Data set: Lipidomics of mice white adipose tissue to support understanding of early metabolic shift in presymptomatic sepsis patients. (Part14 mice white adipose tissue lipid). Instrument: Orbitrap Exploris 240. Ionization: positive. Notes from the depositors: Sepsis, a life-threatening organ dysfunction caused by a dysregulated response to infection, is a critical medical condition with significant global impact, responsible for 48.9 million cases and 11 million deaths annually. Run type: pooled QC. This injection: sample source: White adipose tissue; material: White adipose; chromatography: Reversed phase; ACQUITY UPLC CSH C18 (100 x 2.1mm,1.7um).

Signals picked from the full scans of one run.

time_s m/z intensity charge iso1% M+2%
76 414.321 1.2e6 1 29 -
77 284.331 8.6e5 1 20 -
78 330.337 7.2e6 1 23 2
78 424.363 7.4e5 1 22 -
78 417.336 6.4e5 1 33 -
78 370.295 2.1e6 1 23 -
78 227.128 7.0e5 1 14 -
79 400.342 5.2e6 1 23 4
79 293.248 2.9e6 1 20 -
79 298.347 8.7e5 1 20 -
79 333.240 7.5e5 1 19 -
80 539.128 8.0e5 - - -
80 331.224 7.0e5 1 23 -
80 447.099 2.6e6 1 42 28
80 600.468 7.1e5 1 45 -
80 510.168 6.6e5 1 38 26
81 302.305 5.3e6 1 23 -
81 482.136 2.9e6 1 42 26
82 317.248 7.5e5 1 24 -
82 309.242 3.7e6 1 23 -
82 277.216 1.4e6 1 20 -
82 357.049 8.7e5 - - -
82 556.442 8.5e5 1 28 -
83 431.068 6.7e6 1 35 25
83 494.136 2.6e6 - - -
83 415.037 1.9e6 1 29 17
83 471.060 1.6e6 - - -
83 487.034 1.3e6 - - -
83 467.105 7.5e5 - - -
84 426.358 2.9e6 - - -
85 322.078 7.7e6 - - -
85 462.147 5.2e6 - - -
85 494.172 4.6e6 1 42 23
85 241.074 2.9e6 - - -
85 228.021 2.8e6 - - -
85 227.450 2.4e6 - - -
85 209.102 2.0e6 - - -
85 489.127 1.5e6 - - -
86 203.086 8.5e6 - - -
86 449.114 7.7e6 1 28 -
86 283.047 7.5e6 - - -
86 375.095 6.8e6 - - -
86 484.153 6.1e6 1 28 -
86 341.109 5.8e6 1 28 -
86 283.030 5.7e6 - - -
86 227.040 5.5e6 - - -
86 250.038 4.7e6 - - -
86 229.001 4.7e6 - - -
86 285.009 3.6e6 - - -
86 359.029 3.2e6 - - -
86 267.000 2.8e6 - - -
86 209.012 2.3e6 - - -
86 268.978 2.2e6 - - -
86 267.036 1.7e6 - - -
86 547.084 1.5e6 - - -
86 284.030 1.4e6 - - -
86 506.174 1.3e6 - - -
86 531.274 8.1e6 1 32 -
86 548.300 4.6e6 - - -
86 249.058 2.1e6 - - -
86 516.043 1.7e6 - - -
88 504.085 1.7e6 - - -
89 424.364 1.4e6 - - -
89 623.064 8.3e5 - - -
90 480.309 1.3e6 - - -
90 363.311 1.1e6 - - -
90 239.103 8.4e5 - - -
90 482.405 7.5e5 - - -
91 480.345 1.1e6 - - -
91 432.069 8.2e5 - - -
91 505.087 6.3e6 1 43 26
91 568.155 3.0e6 1 45 37
91 561.054 1.2e6 1 52 34
91 311.258 1.0e6 1 22 -
91 545.079 9.5e5 1 45 43
91 582.170 6.3e5 - - -
92 438.379 7.1e5 1 30 -
93 412.379 1.2e6 1 32 -
93 319.284 7.9e5 - - -
94 373.081 4.5e6 1 31 20
94 558.134 2.5e6 1 52 35
94 682.363 2.4e6 1 40 11
94 224.128 9.6e5 1 18 -
95 710.395 6.6e6 1 43 11
95 637.305 2.9e6 1 33 8
95 696.380 6.6e5 1 45 -
96 510.355 7.0e5 1 29 -
97 438.298 1.0e6 1 28 -
99 595.137 2.4e6 1 53 40
99 613.147 1.6e6 1 51 39
99 658.206 1.5e6 1 57 37
100 481.314 1.4e6 1 30 -
100 441.321 9.2e5 1 27 -
100 532.421 9.1e5 1 33 8
100 504.390 9.0e5 1 37 -
100 381.300 7.6e5 1 21 -
103 561.053 9.4e5 1 47 39
103 505.087 7.6e6 1 47 32
103 523.097 7.4e6 1 50 34
103 540.124 6.2e6 1 49 31
103 568.155 3.5e6 1 50 32
103 429.089 2.3e6 1 35 27
103 582.171 7.3e5 1 45 -
104 630.174 2.8e6 1 57 41
105 462.313 1.3e6 1 28 -
107 356.070 1.4e6 - - -
107 357.067 8.3e5 1 24 -
107 613.147 1.2e6 1 60 44
108 464.410 1.5e6 1 34 5
109 382.368 3.7e6 1 27 4
110 373.081 2.2e6 1 28 17
110 300.290 2.1e6 1 21 -
111 521.118 6.1e6 1 47 27
111 556.155 2.2e6 1 46 28
111 584.188 2.6e6 1 47 32
111 561.110 1.1e6 1 44 36
111 686.237 1.0e6 1 60 39
111 598.202 7.9e5 1 55 33
111 503.108 7.5e5 1 48 -
111 577.084 6.7e5 1 45 30
112 428.374 5.2e6 1 27 3
112 630.174 2.8e6 1 59 -
113 505.087 6.1e6 1 42 28
113 540.124 6.0e6 1 48 35
113 568.155 4.0e6 1 50 34
113 582.171 1.3e6 1 53 -
113 540.160 8.7e5 1 52 33
114 427.303 9.7e5 1 21 -
115 387.311 7.4e5 1 21 -
117 314.342 7.0e5 - - -
120 268.978 6.5e6 - - -
120 267.000 4.5e6 - - -
120 227.040 4.0e6 - - -
120 299.079 4.0e6 - - -
120 415.128 3.0e6 - - -
120 581.190 3.0e6 - - -
120 229.001 2.9e6 - - -
120 298.347 5.8e6 - - -
120 248.059 5.8e6 - - -
120 429.089 5.5e6 - - -
120 504.109 4.3e6 - - -
120 207.033 3.5e6 - - -
120 286.009 3.1e6 - - -
120 283.030 2.2e6 - - -
121 503.108 7.7e6 - - -
121 227.450 3.7e6 - - -
121 598.183 2.5e6 - - -
122 598.222 7.4e6 1 49 -
122 250.038 4.6e6 - - -
122 536.165 4.5e6 - - -
122 341.055 2.8e6 - - -
122 226.042 2.8e6 - - -
122 505.106 2.5e6 - - -
122 542.146 5.3e6 - - -
122 578.104 2.5e6 - - -
122 282.052 2.1e6 - - -
123 568.192 7.1e6 1 49 -
123 518.368 3.9e6 - - -
123 892.439 3.1e6 - - -
125 597.116 5.1e6 1 52 44
125 540.123 4.9e6 1 39 -
125 523.097 4.4e6 1 46 41
125 617.143 1.4e6 1 45 -
125 561.053 8.3e5 - - -
126 568.156 1.4e6 1 35 -
126 500.395 8.7e5 - - -
127 528.427 2.2e6 - - -
127 388.394 7.2e5 - - -
127 477.319 1.0e6 - - -
127 201.112 8.2e5 - - -
128 480.157 1.7e6 - - -
128 472.363 1.4e6 - - -
128 714.605 1.2e6 - - -
128 742.638 1.1e6 - - -
128 893.441 9.8e5 - - -
129 690.141 2.8e6 1 58 39
129 579.105 2.0e6 1 54 -
129 632.151 1.7e6 1 55 33
129 898.396 6.3e5 1 51 -
129 706.507 7.1e5 - - -
130 515.396 5.3e6 2 68 -
130 415.237 4.6e6 1 25 -
130 707.503 3.3e6 1 41 -
130 713.512 2.7e6 1 43 -
130 313.274 2.1e6 1 26 -
130 735.485 1.9e6 1 30 -
130 714.473 1.7e6 1 47 -
130 762.504 1.3e6 - - -
130 331.284 1.3e6 1 26 -
130 683.543 1.2e6 1 38 -
130 685.520 1.1e6 1 35 -
130 1037.771 1.0e6 1 55 -
130 669.156 1.0e6 1 62 57
130 797.476 7.9e5 1 50 -
130 681.037 7.2e5 - - -
131 690.533 3.0e6 - - -
131 685.578 2.6e6 - - -
131 373.082 1.6e6 1 33 -
131 712.590 7.6e5 - - -
131 447.099 8.4e6 1 39 26
